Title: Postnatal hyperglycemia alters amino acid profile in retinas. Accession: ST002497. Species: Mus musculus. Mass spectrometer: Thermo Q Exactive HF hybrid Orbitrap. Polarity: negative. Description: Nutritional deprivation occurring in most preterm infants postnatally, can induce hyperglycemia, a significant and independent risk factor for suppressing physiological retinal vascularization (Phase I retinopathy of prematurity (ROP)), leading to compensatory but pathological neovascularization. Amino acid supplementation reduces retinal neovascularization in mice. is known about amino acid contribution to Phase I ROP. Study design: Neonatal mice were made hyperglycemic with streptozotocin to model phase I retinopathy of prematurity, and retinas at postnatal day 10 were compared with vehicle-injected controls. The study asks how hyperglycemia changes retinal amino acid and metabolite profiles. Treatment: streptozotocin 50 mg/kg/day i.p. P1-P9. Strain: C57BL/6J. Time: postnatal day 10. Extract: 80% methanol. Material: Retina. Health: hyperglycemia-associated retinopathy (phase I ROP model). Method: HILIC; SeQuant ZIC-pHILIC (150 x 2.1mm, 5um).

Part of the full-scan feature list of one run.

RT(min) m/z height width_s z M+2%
13.33 261.0069 4.2e4 17 - -
13.33 257.9838 3.7e4 11 - -
13.36 336.8872 3.8e4 34 - -
13.36 377.0121 2.0e4 33 - -
13.36 161.0080 1.8e4 15 - -
13.36 91.0051 1.8e4 87 - -
13.38 503.1618 7.1e4 34 1 -
13.38 196.0119 4.5e4 11 - -
13.38 312.9770 4.0e4 15 - -
13.38 426.9135 3.9e4 15 - -
13.38 280.0128 3.2e4 23 - -
13.38 364.9580 3.1e4 18 - -
13.38 184.0006 2.3e4 14 - -
13.38 402.9686 2.1e4 14 - -
13.40 663.0250 5.8e4 15 1 -
13.40 425.0379 3.3e4 17 - -
13.40 782.9843 2.9e4 10 - -
13.40 418.9736 2.1e4 21 - -
13.40 240.5467 2.0e4 12 - -
13.43 135.0573 1.3e5 6 - -
13.43 266.0877 1.2e5 14 1 -
13.43 500.9719 8.7e4 13 - -
13.43 346.9473 8.5e4 19 - -
13.43 279.5661 6.4e4 14 2 -
13.43 685.0069 6.3e4 15 - -
13.43 282.5215 6.1e4 17 2 -
13.43 328.9368 5.2e4 18 - -
13.43 396.9916 4.3e4 19 - -
13.43 364.0646 3.9e4 14 - -
13.43 565.2942 3.6e4 7 - -
13.43 706.9891 2.8e4 17 - -
13.43 321.0630 2.7e4 18 - -
13.43 361.0073 2.0e4 15 - -
13.45 299.0145 1.6e5 18 1 -
13.45 359.1192 1.2e5 11 1 -
13.45 587.0298 7.8e4 14 1 -
13.45 372.0515 7.7e4 8 - -
13.45 422.0257 7.0e4 11 - -
13.45 482.1020 6.3e4 15 1 -
13.45 355.0100 5.7e4 18 - -
13.45 390.9545 5.2e4 17 - -
13.45 125.0232 4.5e4 13 - -
13.45 414.0188 3.6e4 12 - -
13.45 320.0747 3.5e4 12 - -
13.45 134.0460 3.4e4 59 - -
13.45 285.0184 3.0e4 15 - -
13.45 310.9880 2.3e4 16 - -
13.45 219.0479 2.2e4 15 - -
13.45 397.0788 2.1e4 18 - -
13.45 323.0788 1.8e4 11 - -
13.48 394.0671 1.7e5 13 - -
13.48 201.0372 1.3e5 17 1 -
13.48 263.0380 1.0e5 15 - -
13.48 319.0367 9.3e4 14 - -
13.48 179.0114 7.1e4 8 - -
13.48 206.9595 5.3e4 7 - -
13.48 179.0970 4.4e4 6 - -
13.48 235.0130 3.5e4 15 - -
13.48 564.8054 3.5e4 13 - -
13.48 367.1049 3.0e4 11 - -
13.48 91.0388 2.9e4 26 - -
13.48 242.0334 2.3e4 11 - -
13.48 222.8664 2.2e4 12 - -
13.48 141.0181 2.1e4 14 - -
13.50 369.9764 7.3e4 12 - -
13.50 181.0132 4.3e4 15 - -
13.50 276.0065 3.1e4 14 - -
13.50 320.9965 2.0e4 21 - -
13.52 317.0986 5.5e4 14 - -
13.52 480.0217 4.5e4 11 - -
13.52 272.9235 4.3e4 30 - -
13.52 415.0753 3.9e4 11 - -
13.52 98.9656 2.6e4 45 - -
13.52 228.9959 2.6e4 14 - -
13.52 260.1248 2.5e4 9 - -
13.52 565.2857 2.3e4 18 - -
13.52 283.0294 2.1e4 11 - -
13.52 234.9131 1.8e4 26 - -
13.52 302.1466 1.7e4 12 - -
13.54 135.0010 7.0e4 4 - -
13.54 207.0668 5.3e4 15 - -
13.54 96.9515 4.7e4 4 - -
13.54 252.9238 3.9e4 30 - -
13.54 94.9961 2.5e4 8 - -
13.54 175.9454 1.8e4 36 - -
13.57 293.9688 3.9e4 15 - -
13.57 362.1733 2.1e4 13 - -
13.59 481.0500 9.6e4 15 1 -
13.59 80.9640 7.8e4 21 - -
13.59 363.0476 5.2e4 15 - -
13.59 405.0172 2.8e4 12 - -
13.59 403.1467 2.3e4 11 - -
13.61 482.0095 6.2e4 15 - -
13.61 725.1094 4.1e4 12 1 -
13.61 536.0691 3.8e4 14 - -
13.61 579.9871 3.4e4 15 - -
13.61 558.0048 2.7e4 16 - -
13.61 320.0207 2.3e4 16 - -
13.61 440.0277 2.1e4 15 - -
13.61 519.9943 2.1e4 15 - -
13.65 393.0075 3.1e4 15 - -
13.68 289.1150 1.7e5 12 1 -
13.68 384.0325 8.5e4 15 1 -
13.68 96.9860 4.0e4 9 - -
13.68 105.0181 2.8e4 39 - -
13.68 387.0921 2.1e4 12 - -
13.68 262.9626 1.9e4 11 - -
13.70 91.0387 2.0e4 19 - -
13.72 500.0829 1.5e5 10 1 -
13.72 106.0399 5.5e4 6 - -
13.72 309.5061 3.1e4 14 2 -
13.72 175.0351 2.4e4 13 - -
13.75 254.9907 5.3e4 13 - -
13.77 356.9991 9.9e4 19 - -
13.77 742.0693 5.3e4 14 1 -
13.77 303.1769 4.8e4 15 1 -
13.80 116.9273 5.8e4 9 - -
13.80 194.9049 3.1e4 10 - -
13.80 378.9811 2.0e4 17 - -
13.82 563.1132 1.6e5 13 1 4
13.82 128.0341 1.3e5 21 - -
13.82 511.1052 1.2e5 15 1 -
13.82 461.0269 1.1e5 17 1 -
13.82 403.0077 5.0e4 7 - -
13.82 200.0555 2.8e4 11 - -
13.82 479.0375 2.5e4 14 - -
13.84 489.0763 1.7e5 15 1 -
13.84 325.0649 1.3e5 14 1 -
13.84 130.0316 1.2e5 13 - -
13.84 373.0650 9.1e4 15 1 -
13.84 154.9739 5.8e4 15 - -
13.84 423.0420 5.7e4 15 1 -
13.84 304.0807 4.9e4 13 - -
13.84 513.1207 3.7e4 15 1 -
13.84 318.0937 3.1e4 14 1 -
13.84 226.0351 2.7e4 11 - -
13.84 302.0101 2.2e4 14 - -
13.84 350.1023 2.1e4 15 - -
13.87 459.0656 1.3e5 11 1 -
13.87 137.0394 7.9e4 11 - -
13.87 495.1104 7.7e4 17 1 -
13.87 443.0162 6.0e4 17 - -
13.87 96.0079 5.0e4 13 - -
13.87 395.0470 2.5e4 15 - -
13.87 347.0468 2.3e4 14 - -
13.87 521.0193 2.3e4 15 - -
13.87 108.0366 2.1e4 10 - -
13.87 579.1796 1.7e4 11 - -
13.89 241.0113 1.3e5 14 1 -
13.89 297.0701 5.0e4 14 - -
13.89 545.1026 3.8e4 13 1 -
13.89 380.0150 2.1e4 19 - -
13.91 523.0576 5.4e4 15 1 -
13.91 212.0359 2.3e4 8 - -
13.93 402.0106 1.6e5 17 1 -
13.93 429.0873 9.8e4 15 1 10
13.93 332.0207 6.9e4 16 - -
13.96 447.0623 3.3e4 16 - -
13.98 152.9852 3.4e4 15 - -
14.00 261.0724 5.6e4 16 1 -
14.00 96.9514 2.8e4 21 - -
14.00 135.0576 1.7e4 18 - -
14.02 282.0286 2.5e4 23 - -
14.05 118.9974 1.1e5 17 - -
14.05 107.9329 6.5e4 196 - -
14.07 241.0589 1.3e5 35 - -
14.07 387.0445 4.9e4 12 1 -
14.09 149.0080 7.5e4 15 - -
14.09 271.0569 7.3e4 12 1 -
14.09 665.2153 4.2e4 25 1 -
14.09 294.0286 4.0e4 15 - -
14.09 196.9280 3.4e4 25 - -
14.09 230.9963 1.9e4 14 - -
14.09 267.0381 1.8e4 15 - -
14.11 158.9430 1.1e5 26 - -
14.11 288.0834 6.2e4 20 - -
14.11 238.9098 4.9e4 23 - -
14.11 224.9152 4.2e4 27 - -
14.11 356.3869 3.4e4 17 3 -
14.11 94.9630 2.5e4 41 - -
14.11 229.0460 1.8e4 13 - -
14.14 247.0567 1.0e5 14 1 -
14.14 252.9238 6.0e4 20 - -
14.14 136.9609 4.6e4 49 - -
14.14 336.8870 3.5e4 18 - -
14.14 192.9187 2.4e4 24 - -
14.14 132.8667 1.8e4 31 - -
14.16 156.9420 3.3e4 26 - -
14.16 260.8919 3.2e4 23 - -
14.16 94.9625 2.5e4 61 - -
14.16 220.8991 2.2e4 25 - -
14.16 316.0340 2.0e4 17 - -
14.21 190.0348 1.6e5 13 1 -
14.21 184.9670 2.2e4 30 - -
14.21 338.0662 1.9e4 16 - -
14.24 172.9569 1.1e5 25 - -
14.24 180.9510 4.5e4 50 - -
14.24 262.9529 3.0e4 33 - -
14.24 162.9590 2.8e4 27 - -
14.24 336.9995 2.5e4 12 - -
14.24 270.9250 2.4e4 17 - -
14.24 166.9564 2.1e4 29 - -
14.24 188.9384 2.1e4 26 - -
14.24 281.0041 1.9e4 14 - -
14.26 168.9802 1.4e5 14 - -
14.26 175.0238 6.4e4 38 1 -
14.26 122.9664 2.6e4 27 - -
14.29 132.0290 4.2e4 26 - -
14.29 187.0239 2.8e4 12 - -
14.29 94.9963 2.6e4 24 - -
14.31 353.0042 5.9e4 12 - -
14.31 254.0150 2.8e4 15 - -
14.31 98.9655 2.2e4 36 - -
14.31 298.0458 2.2e4 15 - -
14.34 318.0938 2.5e4 14 - -
14.34 94.9958 2.4e4 26 - -
14.34 196.9280 2.0e4 8 - -
14.34 238.9003 1.9e4 17 - -
14.39 275.0882 6.9e4 13 1 -
14.39 313.0037 4.8e4 26 - -
14.41 165.0394 1.6e5 26 1 -
14.46 96.9414 2.2e4 23 - -
14.46 329.0276 1.8e4 17 - -
14.48 246.0614 1.1e5 13 1 -
14.48 244.9519 3.9e4 16 - -
14.48 260.1248 3.0e4 16 - -
14.48 298.0231 1.9e4 20 - -
14.51 254.9812 1.5e5 17 1 4
14.51 306.0663 1.4e5 14 2 -
14.51 588.0754 9.5e4 15 1 -
14.51 203.0425 2.6e4 14 3 -
14.54 633.1270 1.2e5 15 1 9
14.54 714.2451 6.2e4 14 1 8
14.54 93.0177 4.3e4 8 - -
14.54 281.0147 3.3e4 21 - -
14.54 229.0460 3.1e4 13 - -
14.54 293.5335 2.8e4 15 - -
14.54 270.9387 2.6e4 12 - -
14.54 296.0078 2.4e4 40 - -
14.54 673.0588 2.2e4 14 1 69
14.56 210.9715 6.3e4 14 - -
14.60 288.9493 5.6e4 14 - -
14.60 482.9612 5.5e4 21 1 -
14.60 103.0024 2.6e4 37 - -
14.60 274.1405 2.2e4 12 - -
14.60 105.0181 2.1e4 16 - -
14.63 709.1118 7.6e4 14 1 15
14.63 186.9639 2.9e4 15 - -
14.63 351.0565 2.8e4 8 - -
14.63 314.0184 2.2e4 43 - -
14.63 275.0171 1.9e4 16 - -
14.63 135.0300 1.9e4 24 - -
14.63 345.0241 1.8e4 7 - -
14.63 359.0399 1.7e4 7 - -
14.65 270.9249 1.2e5 6 - -
14.65 252.9142 5.4e4 6 - -
14.65 554.1230 2.0e4 13 - -
14.65 238.9003 2.0e4 9 - -
14.65 348.9023 1.9e4 8 - -
14.67 288.9867 1.2e5 7 1 -
14.67 264.9421 8.0e4 6 - -
14.67 230.9631 5.0e4 13 - -
14.67 306.9973 4.9e4 7 - -
14.67 254.9032 4.9e4 9 - -
14.67 272.9139 4.8e4 9 - -
14.67 298.0270 4.4e4 10 - -
14.67 282.9526 4.0e4 7 - -
14.69 302.9659 1.4e5 9 1 -
14.69 320.9766 6.5e4 8 - -
14.69 304.9815 2.1e4 7 - -
14.69 336.8677 1.7e4 9 - -
14.71 286.9711 2.4e4 13 - -
14.74 194.8768 1.5e5 7 - -
14.74 180.5207 2.5e4 17 - -
14.76 96.9238 2.0e4 13 - -
14.78 106.0398 4.2e4 5 - -
14.78 96.9065 3.8e4 5 - -
14.78 118.9170 3.0e4 13 - -
14.78 97.0103 2.3e4 16 - -
14.80 198.9180 4.4e4 15 - -
14.80 91.0388 2.3e4 74 - -
14.82 254.8938 1.2e5 16 - -
14.82 292.8946 1.1e5 10 - -
14.82 539.9842 7.6e4 14 1 -
14.82 79.9561 7.2e4 10 - -
14.82 316.8722 4.4e4 14 - -
14.82 433.9828 3.8e4 14 - -
14.82 220.5041 3.2e4 18 - -
14.82 92.0242 2.7e4 14 - -
14.82 395.0875 2.3e4 16 - -
14.82 236.9375 2.2e4 9 - -
14.82 178.9117 2.1e4 15 - -
14.84 152.9164 5.3e4 23 - -
14.84 412.8439 5.2e4 14 - -
14.84 330.8415 5.2e4 17 - -
14.84 167.5033 4.6e4 13 - -
14.84 180.9415 3.8e4 25 - -
14.84 198.9265 3.5e4 14 - -
14.84 236.8831 3.3e4 12 - -
14.84 272.9046 2.2e4 13 - -
14.84 98.9367 2.1e4 15 - -
14.84 120.9366 1.9e4 26 - -
14.86 85.0283 1.6e5 17 1 -
14.86 434.8259 6.5e4 16 - -
14.86 97.0110 6.1e4 14 - -
14.86 93.0177 4.2e4 16 - -
14.86 195.0752 2.6e4 10 - -
14.86 217.9080 1.9e4 18 - -
14.86 197.9215 1.8e4 16 - -
14.88 194.8789 8.3e4 7 - -
14.88 218.9044 7.5e4 21 - -
14.88 195.9305 6.4e4 15 - -
14.88 232.8828 2.6e4 25 - -
14.88 222.8580 2.5e4 15 - -
14.88 136.9514 2.3e4 23 - -
14.91 336.8585 1.7e5 19 - -
14.91 194.9767 1.3e5 16 - -
14.91 175.9360 2.6e4 22 - -
14.91 338.8542 2.3e4 19 - -
14.93 456.8078 6.0e4 18 - -
14.93 232.8737 2.1e4 21 - -
14.93 450.7911 1.9e4 14 - -
14.93 94.9631 1.9e4 13 - -
14.95 306.9973 2.7e4 9 - -
14.95 434.8353 2.6e4 7 - -
14.95 290.9673 2.1e4 14 - -
14.97 96.9412 1.5e5 7 - -
14.97 238.8908 6.5e4 9 - -
14.97 358.8406 1.9e4 12 - -
14.97 187.0241 1.8e4 11 - -
14.97 192.9089 1.8e4 17 - -
14.97 314.8855 1.7e4 11 - -
14.97 168.9896 1.7e4 38 - -
14.99 293.9968 7.6e4 15 - -
14.99 270.9250 5.8e4 8 - -
14.99 209.0295 4.8e4 84 - -
14.99 272.9140 4.6e4 9 - -
14.99 336.8677 4.5e4 8 - -
14.99 360.0240 3.2e4 8 - -
14.99 260.8730 2.7e4 9 - -
15.02 190.9700 1.1e5 7 - -
15.02 216.9181 1.0e5 13 - -
15.02 158.9334 9.7e4 13 - -
15.02 238.9003 4.4e4 19 - -
15.02 262.0564 4.0e4 16 1 -
15.02 106.0398 3.6e4 7 - -
15.04 372.9705 1.2e5 9 1 -
15.04 310.9689 4.8e4 15 - -
15.04 224.9057 3.3e4 22 - -
15.04 371.9742 3.2e4 9 - -
15.04 254.9906 2.0e4 12 - -
15.06 260.8825 2.3e4 20 - -
15.06 481.9773 2.2e4 18 - -
15.06 217.0153 1.8e4 14 - -
15.08 338.9884 1.2e5 38 - -
15.08 87.0076 8.0e4 11 - -
15.08 246.9767 1.8e4 26 - -
15.11 310.9782 3.9e4 22 - -
15.13 190.9705 1.7e5 11 1 -
15.13 213.0009 1.1e5 26 1 -
15.13 234.9830 4.7e4 19 - -
15.13 205.0344 4.4e4 16 1 -
15.13 92.0242 2.7e4 15 - -
15.13 332.9603 2.2e4 46 - -
15.13 91.0049 1.8e4 30 - -
15.15 191.0675 1.2e5 5 1 -
15.15 604.0702 7.9e4 15 1 -
15.15 194.9455 4.1e4 83 - -
15.15 94.9624 2.5e4 27 - -
15.17 301.5308 2.0e4 15 - -
15.24 91.0384 2.1e4 19 - -
15.27 368.9990 2.5e4 40 - -
15.27 94.9959 2.3e4 12 - -
15.27 91.0364 1.8e4 12 - -
15.31 462.0668 1.5e5 14 1 -
15.31 484.0486 2.9e4 14 1 -
15.33 106.0398 4.3e4 15 - -
15.36 231.0308 2.6e4 14 2 -
15.38 190.9714 1.2e5 12 1 -
15.38 87.0076 5.5e4 5 - -
15.38 93.0177 3.7e4 10 - -
15.38 304.0783 2.4e4 13 - -
15.38 404.1308 1.7e4 26 - -
15.40 174.9460 9.0e4 109 - -
15.40 740.1877 3.5e4 15 1 -
15.42 191.0666 1.0e5 15 - -
15.42 118.9504 4.9e4 109 - -
15.42 369.5897 3.7e4 13 2 -
15.42 91.0385 1.8e4 19 - -
15.45 94.9963 2.5e4 17 - -
15.50 190.9696 5.8e4 7 - -
15.50 87.0076 5.2e4 92 - -
15.52 154.9645 5.5e4 15 - -
15.54 191.0672 8.1e4 10 - -
15.57 94.9630 2.7e4 10 - -
15.57 91.0388 1.8e4 25 - -
15.59 117.0181 1.4e5 15 1 -
15.61 161.0081 4.5e4 15 - -
15.63 422.0872 3.7e4 15 1 -
15.66 216.9182 4.2e4 50 - -
